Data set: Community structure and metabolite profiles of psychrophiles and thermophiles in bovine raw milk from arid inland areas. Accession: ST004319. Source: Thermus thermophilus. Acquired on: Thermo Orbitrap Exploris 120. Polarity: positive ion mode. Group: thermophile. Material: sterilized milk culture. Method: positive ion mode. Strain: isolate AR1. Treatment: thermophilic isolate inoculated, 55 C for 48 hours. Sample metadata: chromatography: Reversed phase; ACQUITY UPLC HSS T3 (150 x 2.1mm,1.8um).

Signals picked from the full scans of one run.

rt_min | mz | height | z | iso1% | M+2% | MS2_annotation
6.97 | 441.3945 | 6.9e5 | - | - | - |
6.98 | 159.9694 | 4.9e5 | - | - | - |
6.98 | 172.1335 | 6.8e5 | - | - | - |
6.98 | 368.3895 | 6.6e5 | - | - | - |
7.00 | 546.4003 | 5.3e5 | 1 | 38 | - |
7.00 | 590.4280 | 5.0e5 | 1 | 41 | - |
7.00 | 312.3268 | 6.8e6 | 1 | 24 | 3 | C20H42NO+
7.00 | 420.7308 | 7.9e5 | - | - | - |
7.01 | 456.8230 | 4.2e5 | - | - | - |
7.01 | 850.2220 | 4.2e5 | - | - | - |
7.01 | 324.2903 | 8.6e5 | 1 | 22 | - |
7.01 | 502.3746 | 4.5e5 | 1 | 40 | - |
7.02 | 375.2516 | 9.5e5 | - | - | - |
7.02 | 425.2156 | 1.6e8 | 1 | 22 | 4 |
7.02 | 110.0202 | 1.0e7 | - | - | - |
7.02 | 336.3269 | 4.6e6 | 1 | 29 | 3 |
7.02 | 361.2230 | 2.6e6 | 1 | 20 | - | Tributyl citrate, C18H32O7 [M+H]+
7.02 | 456.1691 | 1.5e6 | 1 | 25 | - |
7.02 | 249.5934 | 9.0e5 | - | - | - |
7.02 | 449.2948 | 7.8e5 | 1 | 23 | - |
7.02 | 419.2781 | 7.5e5 | 1 | 24 | - |
7.02 | 493.2027 | 6.6e5 | - | - | - |
7.02 | 270.1068 | 6.4e5 | - | - | - |
7.02 | 463.3044 | 6.3e5 | - | - | - |
7.02 | 259.1544 | 6.2e5 | - | - | - |
7.02 | 507.3299 | 5.5e5 | - | - | - |
7.02 | 370.2958 | 4.9e5 | - | - | - |
7.02 | 414.3226 | 4.1e5 | - | - | - |
7.03 | 329.1603 | 1.1e7 | 1 | 18 | 3 |
7.03 | 827.4414 | 6.8e6 | 1 | 53 | 14 |
7.03 | 273.0974 | 1.6e6 | 1 | 13 | - | C12H17O7+
7.03 | 503.1582 | 8.0e5 | 1 | 27 | - |
7.03 | 213.0762 | 7.0e5 | - | - | - |
7.03 | 430.1934 | 6.5e5 | 2 | 58 | - |
7.03 | 269.1390 | 5.3e5 | - | - | - |
7.03 | 466.2418 | 4.4e5 | - | - | - |
7.03 | 403.2336 | 4.6e7 | 1 | 23 | 4 |
7.03 | 217.0348 | 7.7e5 | - | - | - |
7.03 | 746.4516 | 6.1e5 | 2 | 82 | - |
7.03 | 157.0134 | 5.5e5 | - | - | - |
7.03 | 441.1897 | 4.4e5 | - | - | - |
7.04 | 448.2915 | 3.5e6 | - | - | - | C22H42NO8+
7.04 | 185.0810 | 5.3e5 | - | - | - |
7.05 | 400.2174 | 1.1e6 | - | - | - |
7.05 | 782.5693 | 4.7e5 | - | - | - |
7.06 | 479.2633 | 1.9e6 | - | - | - |
7.06 | 355.2464 | 4.1e5 | - | - | - |
7.07 | 298.3111 | 3.0e6 | 1 | 26 | - | C19H40NO+
7.07 | 295.1733 | 1.1e6 | - | - | - |
7.07 | 848.0107 | 4.9e5 | - | - | - |
7.07 | 360.3270 | 9.5e5 | 1 | 32 | - |
7.07 | 457.2817 | 8.3e5 | 1 | 29 | - |
7.07 | 228.2327 | 6.6e5 | - | - | - |
7.07 | 909.4976 | 5.2e5 | 1 | 63 | - |
7.07 | 507.2726 | 1.3e7 | 1 | 28 | 6 |
7.07 | 502.3176 | 1.0e7 | 1 | 32 | 6 |
7.07 | 485.2908 | 9.5e6 | 1 | 36 | 6 | C29H41O6+
7.07 | 530.3488 | 6.5e6 | 1 | 35 | 10 |
7.07 | 528.3330 | 2.0e6 | 1 | 43 | - |
7.07 | 443.2991 | 8.4e5 | - | - | - |
7.07 | 482.3702 | 7.1e5 | 1 | 23 | - |
7.07 | 526.3965 | 6.6e5 | - | - | - |
7.07 | 438.3437 | 5.9e5 | - | - | - |
7.07 | 851.4142 | 5.9e5 | - | - | - |
7.07 | 480.2669 | 5.4e5 | - | - | - |
7.07 | 337.2018 | 5.3e5 | - | - | - |
7.08 | 308.2590 | 1.0e6 | 1 | 24 | - | C19H34NO2+
7.08 | 568.4287 | 6.8e5 | - | - | - |
7.08 | 339.2325 | 4.1e5 | - | - | - |
7.09 | 399.2727 | 9.0e5 | - | - | - |
7.09 | 570.4223 | 4.1e5 | - | - | - |
7.10 | 110.0202 | 9.5e6 | - | - | - |
7.10 | 487.3245 | 8.2e5 | - | - | - |
7.10 | 847.2186 | 5.2e5 | - | - | - |
7.10 | 863.0223 | 4.8e5 | - | - | - |
7.10 | 200.2013 | 5.3e5 | - | - | - |
7.15 | 651.5069 | 9.0e5 | - | - | - |
7.15 | 582.4739 | 8.5e5 | 1 | 39 | 41 |
7.15 | 732.5475 | 4.5e5 | - | - | - |
7.16 | 688.5232 | 9.4e5 | 1 | 39 | - |
7.16 | 645.4993 | 6.6e5 | 1 | 30 | - |
7.16 | 853.3995 | 4.5e5 | - | - | - |
7.16 | 673.4850 | 1.7e6 | 1 | 46 | - |
7.17 | 110.0202 | 8.8e6 | - | - | - |
7.17 | 693.4782 | 5.9e5 | - | - | - |
7.18 | 310.3111 | 4.6e6 | 1 | 19 | - |
7.18 | 649.4506 | 1.3e6 | 1 | 33 | - |
7.19 | 644.4955 | 1.8e6 | - | - | - |
7.19 | 887.6841 | 5.0e5 | - | - | - |
7.19 | 368.4259 | 4.8e5 | - | - | - |
7.20 | 600.4694 | 2.6e6 | 1 | 32 | - |
7.20 | 561.3985 | 1.9e6 | 1 | 31 | - |
7.20 | 605.4246 | 1.6e6 | 1 | 28 | - |
7.20 | 956.7574 | 7.4e5 | - | - | - |
7.20 | 887.6591 | 4.2e5 | 1 | 63 | - |
7.21 | 556.4429 | 2.8e6 | 1 | 32 | 7 |
7.21 | 843.4127 | 4.3e5 | - | - | - |
7.21 | 513.4201 | 7.5e5 | - | - | - |
7.21 | 199.1697 | 6.8e5 | - | - | - |
7.21 | 111.1170 | 4.7e5 | - | - | - |
